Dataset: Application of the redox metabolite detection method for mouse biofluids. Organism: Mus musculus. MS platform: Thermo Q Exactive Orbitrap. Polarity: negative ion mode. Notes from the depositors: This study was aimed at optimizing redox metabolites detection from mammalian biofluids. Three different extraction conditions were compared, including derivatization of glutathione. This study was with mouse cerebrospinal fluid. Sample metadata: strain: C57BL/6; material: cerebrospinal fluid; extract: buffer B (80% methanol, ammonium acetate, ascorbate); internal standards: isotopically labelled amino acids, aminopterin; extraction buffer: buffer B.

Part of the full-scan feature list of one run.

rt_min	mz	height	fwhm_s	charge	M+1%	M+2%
17.24	115.041	1.1e5	196	-	-	-
17.24	117.056	3.0e4	24	-	-	-
17.29	129.092	1.2e5	30	-	-	-
17.31	121.041	3.6e4	80	-	-	-
17.31	83.014	2.4e4	112	-	-	-
17.34	95.981	1.1e5	211	-	-	-
17.34	96.977	6.7e4	21	-	-	-
17.34	392.864	2.6e4	37	-	-	-
17.36	332.897	3.5e4	53	-	-	-
17.39	294.135	3.2e4	17	1	24	-
17.39	137.967	2.5e4	26	-	-	-
17.39	221.182	2.0e4	11	-	-	-
17.39	408.900	1.9e4	9	-	-	-
17.41	234.945	3.3e4	6	-	-	-
17.44	87.045	1.2e5	54	-	-	-
17.44	129.020	1.0e5	190	-	-	-
17.44	73.030	6.6e4	211	-	-	-
17.46	86.025	1.9e4	20	-	-	-
17.49	239.140	4.2e4	68	-	-	-
17.49	96.960	2.0e4	6	-	-	-
17.49	340.204	1.9e4	6	-	-	-
17.51	131.071	2.0e4	23	-	-	-
17.54	112.999	2.5e4	27	-	-	-
17.54	224.083	2.4e4	6	-	-	-
17.54	298.047	2.4e4	11	-	-	-
17.54	111.045	2.0e4	48	-	-	-
17.54	235.954	1.9e4	20	-	-	-
17.54	112.004	1.9e4	8	-	-	-
17.56	165.997	1.9e4	41	-	-	-
17.59	251.947	2.5e4	32	-	-	-
17.59	158.909	2.3e4	45	-	-	-
17.61	117.019	1.6e5	66	-	-	-
17.61	110.025	1.5e5	113	-	-	-
17.61	80.966	1.1e5	193	-	-	-
17.61	332.063	2.7e4	5	-	-	-
17.61	296.883	2.1e4	9	-	-	-
17.61	158.976	1.9e4	20	-	-	-
17.64	115.004	5.3e4	50	-	-	-
17.64	188.954	2.5e4	30	-	-	-
17.64	151.051	2.3e4	14	-	-	-
17.64	132.868	2.3e4	14	-	-	-
17.66	93.019	3.3e4	9	-	-	-
17.66	200.958	2.3e4	50	-	-	-
17.66	199.134	2.1e4	17	-	-	-
17.69	354.880	6.2e4	155	-	-	-
17.69	152.036	2.6e4	89	-	-	-
17.69	134.973	2.2e4	8	-	-	-
17.69	220.936	1.9e4	9	-	-	-
17.71	128.035	1.6e5	53	-	-	-
17.71	147.030	9.5e4	122	-	-	-
17.71	156.909	7.5e4	42	-	-	-
17.71	332.063	3.1e4	2	-	-	-
17.74	306.986	3.6e4	6	-	-	-
17.74	416.947	2.8e4	6	-	-	-
17.74	112.040	2.2e4	23	-	-	-
17.74	364.991	2.1e4	5	-	-	-
17.76	183.103	2.4e4	20	-	-	-
17.76	144.030	2.1e4	29	-	-	-
17.79	288.895	2.1e4	8	-	-	-
17.79	137.967	1.9e4	83	-	-	-
17.84	88.004	7.9e4	217	-	-	-
17.84	160.910	2.9e4	35	-	-	-
17.84	194.083	2.7e4	17	-	-	-
17.86	76.970	1.6e5	66	-	-	-
17.86	414.846	2.4e4	9	-	-	-
17.86	157.909	2.2e4	9	-	-	-
17.89	250.948	1.8e5	198	-	-	-
17.89	194.906	5.9e4	100	-	-	-
17.89	137.025	3.2e4	183	-	-	-
17.89	169.124	2.4e4	17	-	-	-
17.89	154.087	2.3e4	29	-	-	-
17.91	220.147	2.8e4	15	-	-	-
17.91	154.972	2.2e4	18	-	-	-
17.96	255.919	2.3e4	3	-	-	-
17.96	157.051	2.3e4	48	-	-	-
17.99	90.971	1.8e5	6	-	-	-
17.99	96.978	5.9e4	11	-	-	-
18.01	406.903	1.0e5	117	-	-	-
18.01	252.945	1.9e4	6	-	-	-
18.01	208.954	1.9e4	18	-	-	-
18.04	134.048	4.4e4	33	-	-	-
18.06	93.019	2.2e4	8	-	-	-
18.06	199.134	2.0e4	26	-	-	-
18.12	76.970	1.5e5	50	-	-	-
18.12	306.987	2.4e4	5	-	-	-
18.12	127.004	2.2e4	12	-	-	-
18.12	364.993	1.9e4	9	-	-	-
18.14	314.886	8.4e4	211	-	-	-
18.17	410.837	2.1e4	11	-	-	-
18.19	141.056	2.0e4	18	-	-	-
18.24	328.926	1.7e5	192	-	-	-
18.24	254.920	1.3e5	180	-	-	-
18.24	234.933	1.9e4	14	-	-	-
18.27	172.971	1.3e5	190	-	-	-
18.27	154.960	1.0e5	128	-	-	-
18.27	122.968	9.7e4	53	-	-	-
18.27	99.009	8.0e4	143	-	-	-
18.27	173.046	1.9e4	12	-	-	-
18.27	135.945	1.9e4	18	-	-	-
18.29	127.004	2.4e4	38	-	-	-
18.29	88.988	2.0e4	33	-	-	-
18.31	306.986	4.0e4	5	-	-	-
18.32	134.048	3.9e4	50	-	-	-
18.32	88.041	3.1e4	125	-	-	-
18.34	277.145	2.2e4	9	-	-	-
18.37	128.036	1.6e5	75	-	-	-
18.37	105.019	1.1e5	119	-	-	-
18.37	101.025	7.8e4	113	-	-	-
18.37	194.953	7.4e4	151	-	-	-
18.37	93.019	2.8e4	9	-	-	-
18.37	125.061	1.9e4	44	-	-	-
18.39	336.870	4.1e4	39	-	-	-
18.39	113.025	3.4e4	199	-	-	-
18.39	298.047	2.3e4	6	-	-	-
18.42	176.029	3.0e4	11	-	-	-
18.44	125.025	2.0e4	20	-	-	-
18.47	122.968	1.1e5	18	-	-	-
18.47	96.978	5.8e4	24	-	-	-
18.47	159.067	2.4e4	35	-	-	-
18.47	252.944	2.2e4	6	-	-	-
18.47	131.072	2.1e4	23	-	-	-
18.49	154.088	2.8e4	24	-	-	-
18.52	107.051	2.7e4	68	-	-	-
18.52	144.031	2.0e4	36	-	-	-
18.54	155.072	2.8e4	26	-	-	-
18.54	125.098	1.9e4	26	-	-	-
18.57	90.972	1.7e5	12	-	-	-
18.57	199.135	2.1e4	38	-	-	-
18.57	169.124	2.0e4	66	-	-	-
18.59	166.958	2.3e4	42	-	-	-
18.59	312.173	1.9e4	5	-	-	-
18.59	143.036	1.9e4	12	-	-	-
18.64	151.041	8.6e4	18	-	-	-
18.64	176.942	3.1e4	115	-	-	-
18.64	168.013	3.0e4	124	-	-	-
18.64	159.103	2.6e4	18	-	-	-
18.72	118.009	3.2e4	119	-	-	-
18.72	176.029	2.4e4	11	-	-	-
18.72	134.974	1.9e4	50	-	-	-
18.74	294.913	5.4e4	90	-	-	-
18.74	161.046	3.0e4	86	-	-	-
18.74	294.181	2.8e4	14	-	-	-
18.74	93.019	2.6e4	6	-	-	-
18.79	376.863	6.2e4	64	-	-	-
18.82	146.967	2.6e4	65	-	-	-
18.82	352.872	2.0e4	3	-	-	-
18.84	116.929	7.1e4	104	-	-	-
18.84	320.899	2.0e4	5	-	-	-
18.84	125.062	1.9e4	20	-	-	-
18.87	166.056	5.7e4	18	-	-	-
18.87	410.839	2.3e4	8	-	-	-
18.89	234.947	4.4e4	38	-	-	-
18.89	117.057	2.3e4	38	-	-	-
18.92	122.968	1.4e5	15	-	-	-
18.92	129.092	1.3e5	98	1	9	-
18.92	276.903	2.6e4	33	-	-	-
18.92	145.125	2.6e4	54	-	-	-
18.92	153.093	2.5e4	50	-	-	-
18.92	157.052	2.2e4	29	-	-	-
18.92	298.049	2.0e4	15	-	-	-
18.94	299.890	2.1e4	8	-	-	-
18.97	76.971	1.4e5	74	-	-	-
18.97	482.828	2.4e4	16	-	-	-
18.97	227.073	2.3e4	12	-	-	-
19.00	256.893	2.0e4	8	-	-	-
19.02	86.025	1.9e4	8	-	-	-
19.04	316.896	4.2e4	41	-	-	-
19.05	96.978	5.8e4	35	-	-	-
19.05	247.913	2.7e4	3	-	-	-
19.05	343.874	1.9e4	9	-	-	-
19.07	310.881	3.3e4	17	-	-	-
19.07	220.149	2.7e4	6	-	-	-
19.09	328.882	7.2e4	45	-	-	-
19.10	350.874	3.1e4	21	-	-	-
19.10	288.889	2.2e4	14	-	-	-
19.10	194.084	2.0e4	45	-	-	-
19.10	169.100	2.0e4	29	-	-	-
19.12	382.869	3.9e4	10	-	-	-
19.12	352.898	4.8e4	16	1	15	-
19.12	355.883	3.4e4	8	-	-	-
19.12	500.821	3.4e4	12	-	-	-
19.12	300.920	3.3e4	15	-	-	-
19.12	312.905	3.1e4	14	-	-	-
19.12	340.913	2.6e4	12	-	-	-
19.12	322.897	2.5e4	6	-	-	-
19.12	606.787	2.1e4	15	-	-	-
19.12	488.834	2.0e4	3	-	-	-
19.14	434.848	6.1e4	14	-	-	-
19.15	394.855	5.2e4	18	-	-	-
19.15	235.124	4.8e4	12	-	-	-
19.15	416.846	3.6e4	14	-	-	-
19.15	406.886	3.0e4	12	-	-	-
19.15	408.865	2.9e4	5	-	-	-
19.15	115.005	2.8e4	21	-	-	-
19.15	456.840	2.4e4	12	-	-	-
19.15	123.057	2.2e4	72	-	-	-
19.15	458.864	2.2e4	11	-	-	-
19.17	291.898	6.7e4	17	-	-	-
19.17	286.925	2.6e4	18	-	-	-
19.20	417.860	6.2e4	17	-	-	-
19.20	356.889	4.9e4	12	-	-	-
19.20	384.881	3.4e4	5	-	-	-
19.20	338.889	2.8e4	8	-	-	-
19.20	418.871	2.8e4	15	-	-	-
19.20	524.836	1.9e4	17	-	-	-
19.22	364.878	7.6e4	11	-	-	-
19.22	344.882	1.0e5	7	-	-	-
19.22	311.895	7.0e4	12	-	-	-
19.22	372.898	5.2e4	17	-	-	-
19.22	478.863	4.4e4	21	-	-	-
19.22	503.829	3.8e4	15	-	-	-
19.22	412.891	3.7e4	15	-	-	-
19.22	333.902	3.4e4	14	-	-	-
19.22	389.875	3.0e4	15	-	-	-
19.22	438.870	2.7e4	9	-	-	-
19.22	240.953	2.6e4	12	-	-	-
19.22	391.872	2.5e4	8	-	-	-
19.22	350.896	2.1e4	6	-	-	-
19.22	370.893	2.0e4	9	-	-	-
19.22	249.173	1.9e4	7	-	-	-
19.24	303.906	4.5e4	9	-	-	-
19.25	105.020	1.0e5	60	-	-	-
19.25	96.978	5.7e4	89	-	-	-
19.25	397.864	5.6e4	15	-	-	-
19.25	409.872	4.9e4	13	2	28	-
19.25	450.846	4.9e4	11	-	-	-
19.25	470.843	4.0e4	3	-	-	-
19.25	336.893	4.0e4	15	-	-	-
19.25	609.797	3.5e4	13	-	-	-
19.25	548.821	3.0e4	18	-	-	-
19.25	462.854	2.7e4	15	-	-	-
19.25	601.806	2.4e4	16	-	-	-
19.25	640.788	2.0e4	8	-	-	-
19.25	674.788	2.0e4	23	-	-	-
19.25	221.184	1.8e4	24	-	-	-
19.27	629.794	3.5e4	11	-	-	-
19.27	682.777	4.3e4	15	-	-	-
19.27	523.825	4.1e4	6	-	-	-
19.27	515.836	4.1e4	8	-	-	-
19.27	495.840	3.3e4	12	-	-	-
19.27	715.763	3.1e4	8	-	-	-
19.27	518.856	2.0e4	15	-	-	-
19.30	134.049	4.5e4	80	-	-	-
19.30	735.760	4.0e4	20	-	-	-
19.30	576.809	3.0e4	17	-	-	-
19.30	927.695	2.2e4	12	1	86	-
19.30	92.026	2.2e4	8	-	-	-
19.30	456.862	2.1e4	12	-	-	-
19.30	693.772	1.9e4	6	-	-	-
19.32	556.813	4.1e4	12	-	-	-
19.32	760.759	2.3e4	8	-	-	-
19.32	598.816	2.0e4	27	-	-	-
19.32	159.104	2.0e4	24	-	-	-
19.32	346.918	2.0e4	18	-	-	-
19.35	101.062	1.4e5	83	-	-	-
19.35	128.998	1.0e5	62	-	-	-
19.35	894.713	4.0e4	17	-	-	-
19.35	100.983	3.7e4	6	-	-	-
19.35	568.820	2.7e4	12	-	-	-
19.35	113.025	2.6e4	32	-	-	-
19.35	298.050	2.6e4	28	-	-	-
19.35	631.804	2.5e4	12	-	-	-
19.35	403.879	2.4e4	9	-	-	-
19.35	644.794	2.0e4	8	-	-	-
19.35	904.711	1.9e4	8	-	-	-
19.37	683.785	1.9e4	6	-	-	-
19.37	684.789	3.3e4	9	-	-	-
19.37	505.840	3.0e4	6	-	-	-
19.37	161.047	1.8e4	9	-	-	-
19.40	100.989	1.6e5	6	-	-	-
19.40	122.973	4.6e4	8	-	-	-
19.40	162.968	4.4e4	6	-	-	-
19.40	228.923	4.1e4	5	-	-	-
19.40	140.985	4.1e4	6	-	-	-
19.40	715.764	3.1e4	12	-	-	-
19.40	621.804	2.5e4	12	-	-	-
19.42	117.020	1.5e5	45	-	-	-
19.42	654.793	2.8e4	12	-	-	-
19.42	168.014	2.7e4	14	-	-	-
19.42	149.099	2.6e4	12	-	-	-
19.42	83.015	2.2e4	9	-	-	-
19.42	117.057	2.0e4	14	-	-	-
19.45	151.042	1.0e5	81	-	-	-
19.45	101.025	7.2e4	83	-	-	-
19.45	838.404	5.2e4	24	-	-	-
19.45	931.706	5.2e4	41	-	-	-
19.45	220.149	3.7e4	6	-	-	-
19.45	788.746	3.5e4	35	-	-	-
19.45	966.361	3.1e4	6	-	-	-
19.45	825.406	3.0e4	6	-	-	-
19.45	841.728	2.8e4	20	-	-	-
19.45	127.005	2.5e4	14	-	-	-
19.45	169.125	2.5e4	12	-	-	-
19.45	470.843	2.0e4	5	-	-	-
19.45	199.136	2.0e4	27	-	-	-
19.47	579.817	1.4e5	31	-	-	-
19.47	157.089	7.4e4	66	-	-	-
19.47	860.395	5.6e4	32	-	-	-
19.47	845.237	4.9e4	42	-	-	-
19.47	873.725	4.9e4	18	-	-	-
19.47	789.750	4.6e4	38	-	-	-
19.47	123.972	4.4e4	35	-	-	-
19.47	100.983	4.3e4	14	-	-	-
19.47	664.791	2.9e4	5	-	-	-
19.47	852.725	2.5e4	9	-	-	-
19.50	110.026	1.7e5	84	-	-	-
19.50	128.037	1.6e5	68	-	-	-
19.50	134.987	7.1e4	57	-	-	-
19.50	122.964	2.6e4	8	-	-	-
19.50	326.191	2.5e4	5	-	-	-
19.50	940.703	2.0e4	9	-	-	-
19.50	151.053	2.0e4	6	-	-	-
19.52	99.010	7.6e4	18	-	-	-
19.52	845.739	3.6e4	14	-	-	-
19.52	739.769	3.1e4	32	-	-	-
19.52	158.990	3.1e4	33	-	-	-
19.52	930.037	2.4e4	6	-	-	-
19.52	295.408	2.2e4	5	-	-	-
19.52	74.994	2.2e4	12	-	-	-
19.52	149.099	2.0e4	6	-	-	-
19.55	767.425	1.1e5	29	-	-	-
19.55	526.833	8.6e4	9	-	-	-
19.55	895.714	6.1e4	15	-	-	-
19.55	966.026	5.7e4	38	-	-	-
19.55	190.945	4.8e4	35	-	-	-
19.55	633.804	4.0e4	14	-	-	-
19.55	931.036	3.5e4	9	-	-	-
19.55	150.003	3.3e4	18	-	-	-
19.55	951.202	3.2e4	17	-	-	-
19.55	122.034	2.6e4	11	-	-	-
19.57	950.701	1.3e5	36	-	-	-
19.57	683.449	9.1e4	23	-	-	-
19.57	246.945	8.9e4	34	-	-	-
19.57	613.307	6.0e4	41	-	-	-
19.57	825.238	5.4e4	36	-	-	-
19.57	772.757	4.9e4	42	-	-	-
19.57	141.983	4.4e4	32	-	-	-
19.57	133.067	2.1e4	12	-	-	-
19.57	206.962	2.0e4	6	-	-	-
19.60	652.797	1.0e5	48	-	-	-
19.60	983.686	1.0e5	33	-	-	-
19.60	401.374	7.6e4	30	-	-	-
19.60	295.910	7.0e4	30	-	-	-
19.60	163.965	5.1e4	30	-	-	-
19.60	931.203	4.9e4	33	-	-	-
19.60	291.897	4.7e4	3	-	-	-
19.60	188.950	4.2e4	18	-	-	-
19.60	898.719	4.1e4	30	-	-	-
19.60	202.955	3.6e4	35	-	-	-
19.60	825.405	3.2e4	27	-	-	-
19.60	228.944	3.0e4	8	-	-	-
19.60	140.985	3.0e4	6	-	-	-
19.60	790.084	2.6e4	32	-	-	-
19.60	803.414	2.6e4	11	-	-	-
19.60	580.819	2.3e4	14	-	-	-
19.60	234.160	2.2e4	12	-	-	-
19.60	350.874	2.0e4	9	-	-	-
19.60	693.771	2.0e4	9	-	-	-
19.60	84.991	1.9e4	32	-	-	-
19.60	314.921	1.9e4	17	-	-	-
19.62	314.903	4.5e4	20	-	-	-
19.62	860.060	1.1e5	39	-	-	-
19.62	825.071	5.1e4	32	-	-	-
19.62	142.984	4.1e4	33	-	-	-
19.62	204.973	3.5e4	30	-	-	-
19.62	792.753	3.5e4	24	-	-	-
19.62	122.975	3.3e4	9	-	-	-
19.62	82.976	2.5e4	17	-	-	-
19.62	227.950	2.3e4	15	-	-	-
19.62	505.839	2.2e4	13	-	-	-
19.62	966.359	2.1e4	8	-	-	-
19.64	399.888	2.7e4	34	-	-	-
19.65	129.093	1.3e5	62	-	-	-
19.65	825.740	8.5e4	36	-	-	-
19.65	368.388	8.2e4	36	-	-	-
19.65	100.983	6.2e4	8	-	-	-
19.65	898.219	5.0e4	27	-	-	-
19.65	909.045	4.8e4	21	-	-	-
19.65	100.003	3.8e4	38	-	-	-
19.65	188.932	3.7e4	15	-	-	-
19.65	152.037	3.3e4	15	-	-	-
19.65	845.737	3.2e4	23	-	-	-
19.65	111.021	2.6e4	8	-	-	-
19.65	580.318	2.5e4	9	-	-	-
19.65	112.042	2.4e4	41	-	-	-
19.65	127.041	2.3e4	9	-	-	-
19.65	113.062	2.2e4	6	-	-	-
19.65	228.949	2.1e4	5	-	-	-
19.65	299.047	1.9e4	17	-	-	-
19.65	113.000	1.9e4	6	-	-	-
19.65	227.073	1.9e4	12	-	-	-
19.67	732.102	8.4e4	32	-	-	-
19.67	944.035	7.8e4	35	-	-	-
19.67	560.322	4.5e4	35	-	-	-
19.67	838.738	4.3e4	18	-	-	-
19.67	96.971	2.7e4	23	-	-	-
19.67	186.974	2.5e4	21	-	-	-
19.67	115.005	2.1e4	29	-	-	-
19.69	348.391	7.3e4	35	-	-	-
19.69	336.904	5.1e4	20	-	-	-
